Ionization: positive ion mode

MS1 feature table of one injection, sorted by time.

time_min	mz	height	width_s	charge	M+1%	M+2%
16.59	111.520	9.3e0	4	-	-	-
16.59	124.091	7.1e0	5	-	-	-
16.60	630.583	1.9e1	3	-	-	-
16.60	640.595	1.4e1	3	-	-	-
16.61	578.559	3.1e1	5	-	-	-
16.61	604.579	3.1e1	7	-	-	-
16.61	591.550	2.3e1	5	-	-	-
16.61	584.605	1.5e1	4	-	-	-
16.61	124.085	1.4e1	9	-	-	-
16.61	635.623	1.3e1	2	-	-	-
16.61	609.618	1.2e1	3	-	-	-
16.61	627.559	1.0e1	4	-	-	-
16.62	576.555	2.6e1	5	-	-	-
16.62	662.639	2.4e1	6	-	-	-
16.62	632.620	2.3e1	5	-	-	-
16.62	560.497	1.7e1	4	-	-	-
16.62	182.196	2.6e1	5	-	-	-
16.62	522.506	1.6e1	4	-	-	-
16.62	674.638	1.5e1	3	-	-	-
16.62	600.558	1.4e1	7	-	-	-
16.63	588.540	2.8e1	4	1	61	-
16.63	616.572	2.0e1	6	-	-	-
16.63	565.555	1.9e1	7	-	-	-
16.63	140.997	1.8e1	3	-	-	-
16.63	663.476	1.4e1	4	-	-	-
16.63	680.722	1.1e1	4	-	-	-
16.63	102.072	1.1e1	6	-	-	-
16.63	142.103	9.1e0	3	-	-	-
16.64	436.353	2.7e1	5	-	-	-
16.64	105.957	1.7e1	6	-	-	-
16.64	730.735	9.0e0	3	-	-	-
16.65	112.089	1.1e1	6	-	-	-
16.65	158.969	9.1e0	3	-	-	-
16.65	657.639	7.1e0	4	-	-	-
16.66	261.149	2.0e1	5	-	-	-
16.66	331.211	1.2e1	4	-	-	-
16.66	100.506	1.0e1	7	-	-	-
16.66	504.440	7.1e0	4	-	-	-
16.67	139.986	1.9e1	7	-	-	-
16.67	546.499	1.3e1	6	-	-	-
16.68	594.596	3.6e1	10	-	-	-
16.68	566.565	3.0e1	5	-	-	-
16.68	634.630	2.7e1	11	-	-	-
16.68	136.025	1.2e1	5	-	-	-
16.68	372.336	1.8e1	3	-	-	-
16.68	157.089	1.0e1	8	-	-	-
16.69	568.582	2.9e1	7	-	-	-
16.69	607.609	2.0e1	3	-	-	-
16.69	658.630	1.9e1	4	-	-	-
16.69	593.481	1.4e1	5	-	-	-
16.69	124.093	1.0e1	4	-	-	-
16.70	592.586	2.9e1	8	-	-	-
16.71	550.522	2.9e1	5	-	-	-
16.71	662.660	2.3e1	5	-	-	-
16.71	496.492	1.4e1	3	-	-	-
16.71	666.704	1.2e1	6	-	-	-
16.71	721.570	7.1e0	7	-	-	-
16.72	622.632	2.8e1	6	-	-	-
16.73	146.983	3.8e1	20	-	-	-
16.73	602.555	2.7e1	7	-	-	-
16.73	443.331	2.1e1	7	-	-	-
16.73	635.629	1.8e1	7	-	-	-
16.73	102.093	1.5e1	4	-	-	-
16.73	533.478	1.0e1	4	-	-	-
16.73	578.564	3.0e1	4	-	-	-
16.73	103.959	2.5e1	4	-	-	-
16.73	549.525	2.1e1	7	-	-	-
16.73	621.605	1.8e1	6	-	-	-
16.73	586.524	1.2e1	3	-	-	-
16.74	568.592	2.8e1	5	-	-	-
16.75	182.189	3.4e1	5	-	-	-
16.75	609.605	1.5e1	5	-	-	-
16.75	100.508	1.0e1	5	-	-	-
16.76	648.643	3.2e1	6	-	-	-
16.76	539.527	1.5e1	6	-	-	-
16.76	629.581	1.4e1	6	-	-	-
16.76	656.622	1.3e1	3	-	-	-
16.77	147.930	8.1e0	5	-	-	-
16.78	537.508	1.9e1	4	-	-	-
16.78	534.503	1.8e1	10	-	-	-
16.78	570.596	1.4e1	7	-	-	-
16.78	518.440	8.1e0	4	-	-	-
16.79	544.117	3.7e1	6	-	-	-
16.79	521.153	1.6e1	4	-	-	-
16.79	566.569	3.3e1	8	-	-	-
16.79	676.676	2.3e1	10	-	-	-
16.79	577.555	1.6e1	3	-	-	-
16.80	565.191	2.8e1	4	-	-	-
16.80	496.488	1.3e1	4	-	-	-
16.82	580.577	3.4e1	13	-	-	-
16.82	608.608	3.2e1	8	-	-	-
16.82	650.661	3.1e1	6	-	-	-
16.82	536.525	2.2e1	6	-	-	-
16.83	564.539	2.9e1	9	-	-	-
16.83	591.567	2.5e1	19	-	-	-
16.83	524.518	2.4e1	10	-	-	-
16.83	112.016	1.5e1	4	-	-	-
16.83	571.485	1.2e1	6	-	-	-
16.84	596.617	2.6e1	4	-	-	-
16.84	588.550	2.3e1	13	-	-	-
16.84	112.107	5.3e0	5	-	-	-
16.84	609.617	1.9e1	4	-	-	-
16.84	617.587	1.3e1	2	-	-	-
16.85	273.171	3.5e1	10	-	-	-
16.85	578.563	2.9e1	3	-	-	-
16.85	643.573	1.2e1	4	-	-	-
16.86	618.579	3.1e1	4	-	-	-
16.86	644.600	2.3e1	6	-	-	-
16.86	553.541	2.1e1	4	-	-	-
16.86	526.431	1.3e1	6	-	-	-
16.86	690.615	1.2e1	4	-	-	-
16.86	142.097	8.1e0	5	-	-	-
16.87	590.563	2.7e1	4	-	-	-
16.87	616.582	2.4e1	11	-	-	-
16.87	696.627	1.0e1	4	-	-	-
16.88	182.194	2.8e1	4	-	-	-
16.88	603.583	2.0e1	7	-	-	-
16.88	394.305	1.7e1	3	-	-	-
16.88	441.312	7.1e0	6	-	-	-
16.89	580.589	3.4e1	5	-	-	-
16.89	542.561	1.7e1	5	-	-	-
16.89	510.514	1.6e1	4	-	-	-
16.89	112.020	1.3e1	5	-	-	-
16.89	140.995	4.1e0	6	-	-	-
16.90	217.103	1.9e1	8	-	-	-
16.90	265.961	1.7e1	6	-	-	-
16.90	656.604	1.4e1	4	-	-	-
16.90	562.531	2.4e1	9	-	-	-
16.90	522.504	2.2e1	9	-	-	-
16.90	555.558	8.2e0	5	-	-	-
16.91	608.599	3.7e1	5	-	-	-
16.91	215.123	2.3e1	5	-	-	-
16.91	674.660	1.9e1	5	-	-	-
16.91	574.525	1.8e1	6	-	-	-
16.91	112.086	1.4e1	4	-	-	-
16.91	157.081	1.0e1	6	-	-	-
16.92	215.128	2.5e1	5	-	-	-
16.92	630.588	2.4e1	7	-	-	-
16.92	602.562	2.3e1	4	-	-	-
16.92	583.595	1.6e1	4	-	-	-
16.92	129.991	1.5e1	8	-	-	-
16.92	487.369	1.5e1	5	-	-	-
16.92	508.482	1.4e1	3	-	-	-
16.92	639.553	9.5e0	5	-	-	-
16.93	540.539	2.4e1	4	-	-	-
16.93	666.701	1.2e1	5	-	-	-
16.94	622.624	3.7e1	4	-	-	-
16.94	620.616	3.3e1	3	-	-	-
16.94	617.564	1.9e1	6	-	-	-
16.94	443.330	1.4e1	5	-	-	-
16.95	608.610	3.5e1	6	-	-	-
16.95	631.572	1.6e1	6	-	-	-
16.95	668.676	1.3e1	4	-	-	-
16.95	599.520	1.2e1	4	-	-	-
16.95	670.635	1.1e1	6	-	-	-
16.95	558.511	1.0e1	4	-	-	-
16.95	734.724	6.1e0	4	-	-	-
16.95	601.520	1.4e1	5	-	-	-
16.95	549.529	1.2e1	4	-	-	-
16.95	124.087	1.1e1	10	-	-	-
16.96	696.685	1.1e1	4	-	-	-
16.97	182.196	3.4e1	5	-	-	-
16.97	273.172	3.0e1	4	-	-	-
16.97	571.466	1.6e1	6	-	-	-
16.98	616.582	2.2e1	5	-	-	-
16.98	221.177	1.9e1	3	-	-	-
16.98	561.539	1.3e1	4	-	-	-
16.98	112.096	1.1e1	3	-	-	-
16.99	175.150	3.6e1	4	-	-	-
16.99	571.485	1.4e1	4	-	-	-
16.99	539.530	1.1e1	3	-	-	-
16.99	102.097	9.1e0	4	-	-	-
17.00	568.581	2.8e1	10	-	-	-
17.00	303.304	2.6e1	5	-	-	-
17.00	487.354	1.8e1	4	-	-	-
17.00	625.543	1.1e1	3	-	-	-
17.00	609.484	9.5e0	4	-	-	-
17.00	715.679	8.1e0	4	-	-	-
17.01	590.558	2.3e1	5	-	-	-
17.01	114.095	4.1e0	4	-	-	-
17.01	550.533	2.8e1	5	-	-	-
17.01	212.199	1.9e1	5	-	-	-
17.01	596.621	1.8e1	4	-	-	-
17.02	589.536	2.2e1	4	-	-	-
17.02	664.667	1.9e1	3	-	-	-
17.02	531.384	1.8e1	4	-	-	-
17.02	140.994	4.1e0	4	-	-	-
17.03	182.192	3.7e1	8	-	-	-
17.03	566.559	3.3e1	4	-	-	-
17.03	617.561	2.3e1	4	-	-	-
17.03	359.239	1.3e1	4	-	-	-
17.03	570.584	1.1e1	4	-	-	-
17.04	217.106	2.7e1	8	-	-	-
17.04	654.585	1.0e1	4	-	-	-
17.05	576.552	3.7e1	3	-	-	-
17.05	551.529	2.2e1	6	-	-	-
17.05	656.612	1.8e1	5	-	-	-
17.05	112.020	1.0e1	4	-	-	-
17.05	673.617	1.0e1	3	-	-	-
17.05	783.619	8.1e0	5	-	-	-
17.05	447.351	7.1e0	4	-	-	-
17.06	582.591	3.1e1	16	-	-	-
17.06	732.744	1.6e1	4	-	-	-
17.06	494.459	1.5e1	3	-	-	-
17.06	610.633	3.2e1	7	-	-	-
17.06	588.555	2.0e1	3	-	-	-
17.06	414.277	1.9e1	9	-	-	-
17.06	331.215	1.4e1	3	-	-	-
17.06	715.661	9.1e0	5	-	-	-
17.06	304.975	8.1e0	6	-	-	-
17.07	564.548	3.3e1	14	1	58	-
17.07	624.634	2.9e1	4	-	-	-
17.07	632.612	2.9e1	8	-	-	-
17.07	651.664	1.7e1	7	-	-	-
17.07	527.530	1.3e1	5	-	-	-
17.08	146.986	3.4e1	3	-	-	-
17.08	599.528	2.3e1	3	-	-	-
17.08	226.952	1.9e1	4	-	-	-
17.08	733.729	1.0e1	5	-	-	-
17.09	518.468	1.7e1	3	-	-	-
17.09	105.957	1.7e1	4	-	-	-
17.10	634.627	3.5e1	4	-	-	-
17.10	630.592	3.1e1	6	-	-	-
17.10	554.559	3.1e1	6	-	-	-
17.10	103.958	2.7e1	22	-	-	-
17.10	688.662	2.4e1	5	-	-	-
17.10	147.936	1.1e1	7	-	-	-
17.10	112.016	6.1e0	7	-	-	-
17.11	602.567	2.9e1	7	-	-	-
17.11	607.600	2.8e1	7	-	-	-
17.11	399.314	2.5e1	4	-	-	-
17.11	659.631	1.4e1	4	-	-	-
17.12	742.510	2.9e1	3	-	-	-
17.12	561.517	1.8e1	8	-	-	-
17.12	707.724	8.9e0	4	-	-	-
17.12	662.641	2.9e1	3	-	-	-
17.12	265.966	2.2e1	5	-	-	-
17.13	622.634	3.7e1	7	-	-	-
17.13	564.541	3.5e1	5	-	-	-
17.13	611.612	1.7e1	9	-	-	-
17.13	556.462	1.1e1	3	-	-	-
17.14	676.674	3.1e1	6	-	-	-
17.14	540.545	2.8e1	4	-	-	-
17.14	102.090	2.4e1	5	-	-	-
17.14	844.647	1.0e1	5	-	-	-
17.15	605.574	2.9e1	6	-	-	-
17.15	391.290	2.8e1	4	-	-	-
17.15	628.563	2.8e1	3	1	54	-
17.15	510.510	2.4e1	5	-	-	-
17.15	672.618	1.7e1	4	-	-	-
17.15	573.531	1.7e1	6	-	-	-
17.15	465.420	6.1e0	5	-	-	-
17.16	441.303	3.2e1	4	-	-	-
17.16	595.598	3.1e1	2	-	-	-
17.16	576.541	3.1e1	4	-	-	-
17.16	684.204	2.5e1	7	-	-	-
17.16	365.885	9.1e0	6	-	-	-
17.16	112.016	6.1e0	7	-	-	-
17.17	568.583	3.5e1	3	-	-	-
17.17	684.214	3.3e1	7	-	-	-
17.17	587.530	1.9e1	4	-	-	-
17.17	700.234	1.8e1	3	-	-	-
17.17	430.921	9.8e0	6	-	-	-
17.17	631.600	2.2e1	4	-	-	-
17.17	534.491	2.2e1	6	-	-	-
17.17	158.968	2.0e1	4	-	-	-
17.17	488.396	1.1e1	5	-	-	-
17.18	623.615	3.3e1	4	-	-	-
17.18	589.538	2.5e1	4	-	-	-
17.18	619.438	1.9e1	7	-	-	-
17.18	129.990	1.7e1	7	-	-	-
17.18	558.531	7.6e0	3	-	-	-
17.19	579.558	3.5e1	6	-	-	-
17.19	698.227	2.7e1	5	-	-	-
17.19	586.529	1.8e1	7	-	-	-
17.20	540.548	3.4e1	7	-	-	-
17.20	692.687	2.8e1	4	-	-	-
17.20	569.573	1.7e1	4	-	-	-
17.20	555.577	1.6e1	3	-	-	-
17.21	554.565	3.4e1	4	-	-	-
17.21	561.501	2.1e1	4	-	-	-
17.21	663.668	1.7e1	5	-	-	-
17.21	518.476	1.2e1	5	-	-	-
17.22	638.651	3.3e1	4	-	-	-
17.22	658.600	2.5e1	4	-	-	-
17.22	493.449	1.3e1	7	-	-	-
17.22	170.095	1.0e1	4	-	-	-
17.23	660.637	3.3e1	11	-	-	-
17.23	617.573	2.8e1	7	-	-	-
17.23	537.511	2.1e1	11	-	-	-
17.23	112.092	1.6e1	5	-	-	-
17.23	732.700	1.6e1	3	-	-	-
17.23	527.536	1.5e1	6	-	-	-
17.23	620.450	1.0e1	3	-	-	-
17.23	678.669	3.4e1	4	-	-	-
17.23	651.670	2.2e1	4	-	-	-
17.23	549.518	2.2e1	5	-	-	-
17.23	147.935	1.1e1	4	-	-	-
17.24	631.587	2.4e1	4	-	-	-
17.24	229.143	2.2e1	3	-	-	-
17.24	533.479	1.1e1	4	-	-	-
17.25	595.598	3.3e1	4	-	-	-
17.25	577.538	3.0e1	16	-	-	-
17.25	562.538	2.8e1	4	-	-	-
17.25	553.551	2.2e1	10	-	-	-
17.25	507.470	1.9e1	7	-	-	-
17.25	693.686	1.7e1	4	-	-	-
17.25	391.286	1.3e1	6	-	-	-
17.25	444.350	1.1e1	4	-	-	-
17.25	555.462	1.0e1	2	-	-	-
17.26	664.665	3.3e1	6	-	-	-
17.26	650.652	2.9e1	6	-	-	-
17.26	570.469	2.3e1	4	-	-	-
17.26	672.638	1.8e1	5	-	-	-
17.26	665.682	1.6e1	4	-	-	-
17.27	605.587	3.2e1	6	-	-	-
17.27	656.595	2.2e1	13	-	-	-
17.27	690.706	2.2e1	4	-	-	-
17.27	512.516	1.8e1	3	-	-	-
17.27	570.597	1.7e1	4	-	-	-
17.27	677.668	1.4e1	5	-	-	-
17.28	607.588	3.2e1	7	-	-	-
17.28	574.531	2.6e1	9	-	-	-
17.28	565.550	2.6e1	6	-	-	-
17.28	603.574	2.2e1	5	-	-	-
17.28	406.332	1.9e1	5	-	-	-
17.28	484.496	1.5e1	4	-	-	-
17.28	518.469	1.4e1	6	-	-	-
17.28	766.743	6.1e0	4	-	-	-
17.28	487.365	3.2e1	8	-	-	-
17.28	217.112	3.0e1	4	-	-	-
17.28	617.564	2.2e1	4	-	-	-
17.28	598.632	1.6e1	5	-	-	-
17.28	111.023	1.2e1	5	-	-	-
17.28	673.652	9.1e0	5	-	-	-
17.28	476.419	6.1e0	4	-	-	-
17.29	576.546	3.7e1	9	-	-	-
17.29	644.621	3.1e1	4	-	-	-
17.29	602.561	3.1e1	8	-	-	-
17.29	599.531	1.6e1	6	-	-	-
17.29	136.021	1.0e1	6	-	-	-
17.29	764.553	1.0e1	5	-	-	-
17.30	633.612	2.3e1	6	-	-	-
17.30	637.655	1.5e1	8	-	-	-
17.30	331.213	1.5e1	4	-	-	-
17.30	542.563	1.2e1	4	-	-	-
17.30	111.020	1.2e1	5	-	-	-
17.30	545.481	1.1e1	3	-	-	-
17.31	630.586	3.1e1	6	-	-	-
17.31	652.684	2.6e1	4	-	-	-
17.31	400.317	1.2e1	6	-	-	-
17.32	662.661	2.9e1	6	-	-	-
17.32	623.640	2.9e1	3	-	-	-
17.32	593.575	2.8e1	3	-	-	-
17.32	562.529	2.7e1	5	-	-	-
17.32	575.413	2.5e1	6	-	-	-
17.32	563.524	2.3e1	6	-	-	-
17.32	720.735	1.9e1	4	-	-	-
17.32	229.140	1.4e1	6	-	-	-
17.32	927.271	1.3e1	4	-	-	-
17.32	541.531	1.3e1	3	-	-	-
17.32	149.027	8.1e0	5	-	-	-
17.32	234.969	7.1e0	4	-	-	-
17.33	550.536	3.6e1	8	-	-	-
17.33	522.508	2.2e1	4	-	-	-
17.33	532.489	1.6e1	5	-	-	-
17.33	525.516	1.4e1	4	-	-	-
17.34	536.515	3.2e1	8	-	-	-
17.34	601.551	2.4e1	5	-	-	-
17.34	706.741	1.8e1	7	-	-	-
17.34	444.334	7.2e0	4	-	-	-
17.34	595.600	3.3e1	6	-	-	-
17.34	588.548	2.9e1	7	-	-	-
17.34	605.576	2.7e1	5	-	-	-
17.34	129.990	1.9e1	7	-	-	-
17.34	663.462	1.4e1	4	-	-	-
17.34	236.971	9.1e0	4	-	-	-
17.35	535.494	2.3e1	8	-	-	-
17.35	600.525	1.9e1	6	-	-	-
17.35	541.549	1.5e1	3	-	-	-
17.35	758.711	8.1e0	4	-	-	-
17.36	676.662	3.3e1	3	-	-	-
17.36	646.616	3.0e1	4	-	-	-
17.36	516.445	7.1e0	4	-	-	-
17.37	636.639	3.6e1	5	-	-	-
17.37	637.635	2.5e1	7	-	-	-
17.37	714.681	1.9e1	4	-	-	-
17.37	365.893	1.1e1	4	-	-	-
17.37	769.737	5.1e0	3	-	-	-
17.38	510.499	2.7e1	6	-	-	-
17.38	215.129	2.3e1	3	-	-	-
17.38	520.480	2.0e1	6	-	-	-
17.38	631.598	1.8e1	5	-	-	-
17.38	561.505	1.8e1	5	-	-	-
17.38	526.417	1.6e1	4	-	-	-
17.38	250.187	1.2e1	4	-	-	-
17.38	315.186	1.2e1	6	-	-	-
17.38	521.485	1.1e1	3	-	-	-
17.38	171.149	9.1e0	4	-	-	-
17.39	523.502	2.1e1	3	-	-	-
